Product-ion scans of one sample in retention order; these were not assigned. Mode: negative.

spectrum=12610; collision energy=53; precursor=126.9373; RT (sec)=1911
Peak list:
53.6101;21,56.5540;22,63.2153;24,64.2977;30
79.5349;21,82.9465;100,121.2614;26
//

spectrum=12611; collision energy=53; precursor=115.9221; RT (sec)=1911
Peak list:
60.1475;70,63.6519;70,69.5557;78,84.5025;87
85.8041;82,98.0490;97,107.5531;88,111.8287;100
//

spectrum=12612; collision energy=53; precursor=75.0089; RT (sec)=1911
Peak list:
57.6922;29,67.0097;28,75.0091;100
//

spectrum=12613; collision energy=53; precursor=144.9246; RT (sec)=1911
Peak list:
55.4772;52,55.7645;64,68.3650;70,72.6642;54
78.4963;61,85.4473;63,88.6290;56,96.0128;54
103.6408;56,115.9227;100
//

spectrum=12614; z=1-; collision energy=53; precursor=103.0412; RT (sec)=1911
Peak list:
51.5193;78,52.2724;77,54.3910;70,55.3360;72
57.1144;68,57.2662;79,91.9749;100
//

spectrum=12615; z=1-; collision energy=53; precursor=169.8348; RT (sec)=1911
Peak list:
62.6719;55,69.2411;46,72.7637;49,112.6518;65
125.0820;61,134.8660;100,166.6161;57
//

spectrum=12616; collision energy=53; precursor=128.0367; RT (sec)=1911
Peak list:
53.6031;61,53.6738;55,58.3972;59,59.1437;60
64.8098;60,83.6182;70,87.1481;65,88.0363;65
88.0771;63,91.9748;100,122.8088;69
//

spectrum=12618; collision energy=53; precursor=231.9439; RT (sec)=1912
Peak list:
61.9884;94,68.6451;76,74.2782;78,84.2688;80
92.1806;87,94.1481;84,97.5271;100,110.8185;83
144.0300;83,170.6722;95,184.3018;90,201.9229;85
//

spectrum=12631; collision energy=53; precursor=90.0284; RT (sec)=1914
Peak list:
50.8822;30,90.0286;100
//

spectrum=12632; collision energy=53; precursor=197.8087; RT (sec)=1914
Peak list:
103.9461;33,107.1377;33,162.8403;100,197.8092;69
//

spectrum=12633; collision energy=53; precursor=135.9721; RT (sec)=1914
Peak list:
50.9682;76,52.0302;76,67.3856;100,70.8839;89
71.1360;84,100.6884;98,126.8221;94,129.5751;97
//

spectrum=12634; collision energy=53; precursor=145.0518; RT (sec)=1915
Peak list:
52.7826;88,53.3032;78,54.3529;83,55.7222;81
65.0109;93,87.9594;89,101.0621;100,124.3698;94
//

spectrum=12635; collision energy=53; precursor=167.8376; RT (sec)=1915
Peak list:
57.4416;43,63.8570;50,66.1675;49,81.5567;53
107.5935;50,132.8693;100
//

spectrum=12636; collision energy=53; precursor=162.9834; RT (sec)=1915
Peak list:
50.0697;79,51.8506;81,63.2173;91,64.5109;91
90.6614;98,91.9742;100,130.2415;99
//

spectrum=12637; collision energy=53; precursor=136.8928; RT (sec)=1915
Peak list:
50.5200;79,54.1880;66,56.5141;74,57.9743;77
60.0376;97,62.8277;82,63.3065;100,64.2464;83
75.8501;87,132.4730;97
//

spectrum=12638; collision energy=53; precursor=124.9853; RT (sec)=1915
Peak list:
56.9686;73,61.9883;98,66.0722;84,85.8945;100
//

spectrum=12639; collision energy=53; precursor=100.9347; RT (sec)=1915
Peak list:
51.9221;69,84.4140;66,95.8178;72,100.9348;100
//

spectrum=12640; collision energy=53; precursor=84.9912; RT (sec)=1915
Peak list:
51.1339;74,55.6273;80,77.3620;100,80.0364;87
//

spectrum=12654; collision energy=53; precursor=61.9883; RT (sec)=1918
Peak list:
61.9883;100
//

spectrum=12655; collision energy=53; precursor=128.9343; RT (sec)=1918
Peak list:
51.4701;51,84.9436;100,98.4218;53
//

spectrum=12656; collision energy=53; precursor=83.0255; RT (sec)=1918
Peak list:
51.8332;28,54.3074;31,54.6385;31,54.7920;30
58.7367;33,61.7659;31,83.0255;100
//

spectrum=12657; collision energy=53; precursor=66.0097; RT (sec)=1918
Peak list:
50.4406;4,50.7598;4,54.1703;3,56.3935;3
57.3553;4,57.5706;3,58.5849;4,60.2512;4
60.4146;3,61.9594;4,63.1390;4,63.1820;3
63.3862;3,66.0098;100
//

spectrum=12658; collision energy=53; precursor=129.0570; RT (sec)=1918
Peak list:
58.4605;42,63.3308;38,63.8567;45,69.7396;42
71.1755;55,72.8447;45,79.7666;45,83.4073;39
84.9437;100,85.8488;45,98.6465;51
//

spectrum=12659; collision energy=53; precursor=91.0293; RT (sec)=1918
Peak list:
54.5255;83,55.0165;74,56.8855;100,60.5240;90
//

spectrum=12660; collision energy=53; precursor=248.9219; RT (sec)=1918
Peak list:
53.2381;71,63.0701;86,129.2970;82,132.0273;100
137.6765;82,216.2736;86
//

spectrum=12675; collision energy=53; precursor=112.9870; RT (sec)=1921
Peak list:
68.9957;100,69.6830;8,71.6275;7,80.5202;7
81.1405;7,85.2334;7,94.0929;8
//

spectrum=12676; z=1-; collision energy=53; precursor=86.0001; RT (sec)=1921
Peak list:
51.2291;92,51.9044;99,71.8821;90,75.5192;98
76.8104;100
//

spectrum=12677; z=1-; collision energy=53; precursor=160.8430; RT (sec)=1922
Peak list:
51.9086;48,51.9111;48,53.6614;55,61.7378;43
63.5490;45,75.8689;53,160.8434;100
//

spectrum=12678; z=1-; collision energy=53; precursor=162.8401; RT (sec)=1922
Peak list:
63.0396;68,64.9635;76,162.8400;100
//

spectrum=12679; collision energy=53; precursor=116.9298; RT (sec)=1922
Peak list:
73.0297;17,91.9748;20,93.9066;15,99.9267;100
116.9298;55
//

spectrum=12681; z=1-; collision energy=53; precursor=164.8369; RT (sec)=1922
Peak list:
55.4662;89,56.2006;78,58.0816;70,65.4828;86
72.9121;79,75.1305;82,91.9760;100
//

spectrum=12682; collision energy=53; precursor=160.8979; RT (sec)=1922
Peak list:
54.8454;85,65.0150;100,73.9270;93
//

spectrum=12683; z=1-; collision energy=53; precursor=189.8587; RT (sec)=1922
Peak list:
58.4406;69,61.9883;100,65.6957;63,92.9923;74
//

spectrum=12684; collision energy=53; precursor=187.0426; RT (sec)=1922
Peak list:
52.5821;60,53.8824;69,61.2227;71,62.6949;72
93.1726;100,156.4288;78,167.9894;73
//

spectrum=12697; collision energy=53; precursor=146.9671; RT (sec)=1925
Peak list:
57.8106;3,61.3474;3,61.9882;100,87.7322;3
136.7565;3
//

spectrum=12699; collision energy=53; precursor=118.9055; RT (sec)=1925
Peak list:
50.2504;84,63.7299;100,70.0272;98,80.9676;98
//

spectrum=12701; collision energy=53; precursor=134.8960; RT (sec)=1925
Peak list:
99.9269;59,104.1299;44,134.8961;100
//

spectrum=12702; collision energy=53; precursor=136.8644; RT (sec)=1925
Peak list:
67.1903;41,67.2224;44,91.9780;46,93.0352;49
136.8636;100
//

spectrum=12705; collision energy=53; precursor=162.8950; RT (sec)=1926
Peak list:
61.9878;42,91.9754;100,107.9892;47,126.0972;60
135.0382;45,135.0482;56
//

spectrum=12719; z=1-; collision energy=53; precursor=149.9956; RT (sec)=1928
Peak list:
50.3587;37,63.0414;39,69.1700;38,86.4655;37
139.4863;43,146.3482;42,149.9961;100
//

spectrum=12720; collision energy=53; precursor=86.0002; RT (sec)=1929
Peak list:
59.7428;46,86.0002;100
//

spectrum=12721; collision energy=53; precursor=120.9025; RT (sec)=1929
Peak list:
68.9121;96,79.9646;100,82.9139;100
//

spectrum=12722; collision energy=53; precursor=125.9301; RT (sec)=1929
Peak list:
62.4343;95,71.6054;91,74.5715;96,76.1128;100
79.1864;97,95.9824;96,98.9794;99,110.6151;88
//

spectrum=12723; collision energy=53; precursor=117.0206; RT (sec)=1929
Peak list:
73.0297;32,73.4695;15,99.9267;100
//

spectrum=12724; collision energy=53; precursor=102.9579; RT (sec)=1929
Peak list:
85.6758;99,90.2651;100
//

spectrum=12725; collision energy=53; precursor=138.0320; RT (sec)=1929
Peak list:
67.7129;84,77.1050;100
//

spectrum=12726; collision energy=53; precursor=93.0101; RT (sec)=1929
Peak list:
60.6021;43,65.0147;54,86.3280;69,93.0103;100
//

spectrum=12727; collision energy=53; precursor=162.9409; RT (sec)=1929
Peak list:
50.7778;74,52.0519;74,55.7365;84,60.5548;81
61.9885;88,75.7633;86,78.5057;83,79.6823;89
93.3185;88,97.4721;82,111.2758;85,134.2914;84
137.4592;100,140.3528;99
//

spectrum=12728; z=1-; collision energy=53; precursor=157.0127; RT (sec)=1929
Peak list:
67.5750;79,73.2754;83,79.7777;81,87.8299;100
91.7736;92
//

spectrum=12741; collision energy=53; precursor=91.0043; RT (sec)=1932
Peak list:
54.0106;99,54.3776;99,56.2083;96,56.2720;100
//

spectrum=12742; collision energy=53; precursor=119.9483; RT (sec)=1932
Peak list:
61.9882;100,63.2865;3,72.4533;3,91.9768;4
99.6961;4
//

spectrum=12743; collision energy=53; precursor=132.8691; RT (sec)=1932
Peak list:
59.1677;21,71.0325;17,92.3082;22,102.7236;21
132.8691;100
//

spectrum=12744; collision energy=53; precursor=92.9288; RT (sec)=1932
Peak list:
65.0143;96,66.8564;68,67.4787;60,72.2167;60
73.7302;61,74.5658;71,92.9287;100
//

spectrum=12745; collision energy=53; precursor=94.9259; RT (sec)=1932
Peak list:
67.3556;46,89.1290;53,89.3432;42,90.5169;49
90.6100;52,94.9262;100
//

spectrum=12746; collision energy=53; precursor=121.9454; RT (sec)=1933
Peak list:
56.9053;11,61.9884;100
//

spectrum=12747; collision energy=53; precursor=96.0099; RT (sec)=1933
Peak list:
50.0032;71,59.9664;33,68.0142;100,91.9748;57
//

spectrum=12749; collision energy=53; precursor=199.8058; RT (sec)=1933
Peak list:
53.4967;71,53.5459;82,57.1103;80,63.0385;68
67.1815;86,80.5333;83,81.6274;90,91.9732;100
170.9715;92
//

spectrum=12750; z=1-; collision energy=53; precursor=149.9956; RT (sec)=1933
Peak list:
83.4001;85,89.3785;96,115.3346;89,122.7892;100
124.5513;89,146.1550;93
//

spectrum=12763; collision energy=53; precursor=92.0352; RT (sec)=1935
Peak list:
54.0061;23,62.6839;22,65.7306;24,83.5011;30
84.2658;29,92.0352;100
//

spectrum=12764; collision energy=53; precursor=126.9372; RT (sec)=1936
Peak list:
60.7311;33,62.6358;33,62.9668;28,78.4931;32
82.9467;100,83.7529;34,84.4110;30,122.4875;38
//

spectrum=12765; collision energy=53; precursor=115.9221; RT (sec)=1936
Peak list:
84.0279;95,99.9272;100
//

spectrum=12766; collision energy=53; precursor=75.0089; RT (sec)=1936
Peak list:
53.8875;33,68.6751;35,72.1620;38,75.0089;100
//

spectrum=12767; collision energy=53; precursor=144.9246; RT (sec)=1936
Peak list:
51.3610;72,56.7914;85,57.4156;90,75.5910;83
91.5839;89,94.1132;93,102.7177;95,113.9281;96
128.5711;100
//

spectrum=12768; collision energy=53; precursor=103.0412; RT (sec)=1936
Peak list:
53.2905;100,58.9382;80,64.7052;86,72.6987;99
//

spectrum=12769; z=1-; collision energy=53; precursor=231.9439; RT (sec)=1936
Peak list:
53.0425;61,61.9883;100,64.8579;56,69.9842;55
70.1320;64,88.5011;65,89.2312;67,105.2755;72
115.6521;68,130.7312;62,138.2472;69,143.3829;65
//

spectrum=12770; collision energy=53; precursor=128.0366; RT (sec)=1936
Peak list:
57.3356;78,63.0903;74,71.6479;76,79.5281;92
91.5670;96,98.3437;93,128.0370;100
//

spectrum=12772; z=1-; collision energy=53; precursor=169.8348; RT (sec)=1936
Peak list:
53.0472;43,56.0292;46,91.9750;55,134.8669;100
//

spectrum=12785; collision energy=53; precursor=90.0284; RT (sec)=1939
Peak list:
55.7225;38,60.3313;39,73.5642;40,90.0285;100
//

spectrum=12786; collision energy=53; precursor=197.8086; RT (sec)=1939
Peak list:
57.0274;80,63.0713;79,79.0249;95,162.8407;100
//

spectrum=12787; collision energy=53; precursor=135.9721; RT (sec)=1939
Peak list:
51.4965;72,64.7871;83,111.3817;100,130.8212;94
//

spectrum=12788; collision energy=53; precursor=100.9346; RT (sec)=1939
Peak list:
78.9090;82,81.0815;80,91.9750;100
//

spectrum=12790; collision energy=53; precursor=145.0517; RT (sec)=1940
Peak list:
51.7589;80,70.3483;85,119.7433;99,135.4795;100
//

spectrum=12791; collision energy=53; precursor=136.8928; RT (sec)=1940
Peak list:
80.2136;92,92.7610;100,94.4230;81,113.3172;75
118.0204;82
//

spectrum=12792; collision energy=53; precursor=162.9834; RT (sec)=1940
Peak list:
53.8315;71,56.1439;70,65.7002;100,104.6958;78
//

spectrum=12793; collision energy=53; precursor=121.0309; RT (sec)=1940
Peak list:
85.9804;100,92.7362;92
//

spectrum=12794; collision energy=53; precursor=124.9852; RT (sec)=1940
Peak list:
61.9885;100,63.1264;51,69.6852;58,117.7820;59
//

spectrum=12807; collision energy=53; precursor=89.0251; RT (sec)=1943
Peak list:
50.5629;1,55.1494;1,65.3322;1,71.0139;4
87.0096;2,89.0251;100
//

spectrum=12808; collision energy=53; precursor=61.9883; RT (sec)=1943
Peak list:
61.9883;100
//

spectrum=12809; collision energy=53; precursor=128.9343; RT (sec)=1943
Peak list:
71.6820;52,74.2726;56,84.9438;100,92.9285;57
93.4284;53
//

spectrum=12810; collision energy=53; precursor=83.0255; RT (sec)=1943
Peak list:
52.8327;28,59.8564;31,83.0255;100
//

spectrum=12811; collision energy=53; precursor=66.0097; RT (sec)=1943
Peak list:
50.1703;5,58.2208;4,59.1697;4,64.4280;5
66.0097;100
//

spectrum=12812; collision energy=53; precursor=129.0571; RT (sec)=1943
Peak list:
50.4649;37,59.6121;40,60.6862;40,79.1102;41
84.9436;100,84.9751;41,101.4778;46,113.3311;45
//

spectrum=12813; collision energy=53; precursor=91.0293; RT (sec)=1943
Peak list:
63.3902;90,73.2814;94,78.2850;100
//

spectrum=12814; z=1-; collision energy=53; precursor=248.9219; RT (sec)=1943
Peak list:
50.2774;71,68.1764;87,73.6942;97,78.3649;97
100.6441;100,129.7712;90,209.9104;95,226.5178;93
//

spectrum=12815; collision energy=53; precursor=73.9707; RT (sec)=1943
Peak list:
55.3419;76,68.3948;83,69.1542;100
//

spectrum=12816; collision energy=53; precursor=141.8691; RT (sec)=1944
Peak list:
66.6966;92,83.2178;85,115.5634;100,118.3380;92
118.5143;94
//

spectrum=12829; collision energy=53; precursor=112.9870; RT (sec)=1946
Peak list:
59.6702;6,68.9958;100
//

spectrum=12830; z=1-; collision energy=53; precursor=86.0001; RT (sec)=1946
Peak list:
60.1814;82,62.4759;87,64.1121;97,72.7695;80
73.7833;81,83.4635;100,83.7115;84
//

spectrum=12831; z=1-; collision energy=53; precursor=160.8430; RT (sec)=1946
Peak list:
53.2859;26,55.6966;30,56.9030;28,57.1587;30
73.7196;29,106.1650;33,130.0183;37,160.8431;100
//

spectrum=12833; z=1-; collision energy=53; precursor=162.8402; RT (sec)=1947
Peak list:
50.9696;45,61.9881;100,128.0345;63,162.8404;66
//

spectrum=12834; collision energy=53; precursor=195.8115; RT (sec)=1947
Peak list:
50.0365;30,101.9782;36,132.0962;39,160.8431;100
//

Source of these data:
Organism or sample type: Rattus norvegicus
Mass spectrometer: Thermo Q Exactive Orbitrap
Time: 3 weeks treatment
Treatment: fluoxetine
Health: control (group housed)
Dose: 15 mg/kg/day
Material: serum
This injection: group: Control
Study: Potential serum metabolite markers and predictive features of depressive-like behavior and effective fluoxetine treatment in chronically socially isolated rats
